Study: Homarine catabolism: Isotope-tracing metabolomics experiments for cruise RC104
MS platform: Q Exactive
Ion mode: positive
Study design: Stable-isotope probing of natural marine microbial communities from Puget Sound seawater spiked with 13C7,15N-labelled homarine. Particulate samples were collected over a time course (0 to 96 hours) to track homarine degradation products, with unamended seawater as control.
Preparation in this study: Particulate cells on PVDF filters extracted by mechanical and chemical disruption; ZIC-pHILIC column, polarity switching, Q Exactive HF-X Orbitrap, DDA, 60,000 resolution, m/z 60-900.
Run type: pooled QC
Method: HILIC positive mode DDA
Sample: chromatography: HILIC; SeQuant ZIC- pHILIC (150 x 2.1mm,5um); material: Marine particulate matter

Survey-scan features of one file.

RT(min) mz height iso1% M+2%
24.40 742.7431 6.6e4 - -
24.41 94.5462 2.1e5 - -
24.41 466.8494 9.8e4 - -
24.41 126.1027 9.5e4 - -
24.41 129.0896 8.4e4 - -
24.41 97.0764 7.0e4 - -
24.41 212.0738 6.2e4 - -
24.41 544.8292 6.0e4 - -
24.44 541.8118 1.0e5 - -
24.44 83.0393 9.3e4 - -
24.44 216.0936 6.2e4 - -
24.46 95.0496 9.4e5 - -
24.46 128.5754 2.8e5 - -
24.46 129.3332 2.7e5 - -
24.46 215.0880 8.9e4 - -
24.46 128.8763 8.5e4 - -
24.48 128.9288 8.4e4 - -
24.48 593.8314 7.0e4 - -
24.49 602.3492 8.9e4 - -
24.49 140.0818 6.8e4 - -
24.50 128.9264 1.7e5 - -
24.50 603.8155 8.5e4 - -
24.50 128.9337 7.5e4 - -
24.51 677.8138 7.9e4 - -
24.51 546.7932 7.5e4 - -
24.51 159.0303 6.3e4 - -
24.53 854.7942 7.3e4 - -
24.53 720.7602 6.3e4 - -
24.54 402.8626 1.1e5 - -
24.54 128.5765 8.2e4 - -
24.56 128.9804 1.7e5 - -
24.56 740.7820 6.2e4 - -
24.57 128.8169 9.5e4 - -
24.60 119.0816 2.9e5 - -
24.60 656.8008 1.1e5 - -
24.60 488.8305 9.2e4 - -
24.60 128.9353 8.0e4 - -
24.61 128.9806 1.9e5 - -
24.63 103.0869 3.4e5 - -
24.63 76.0399 1.9e5 - -
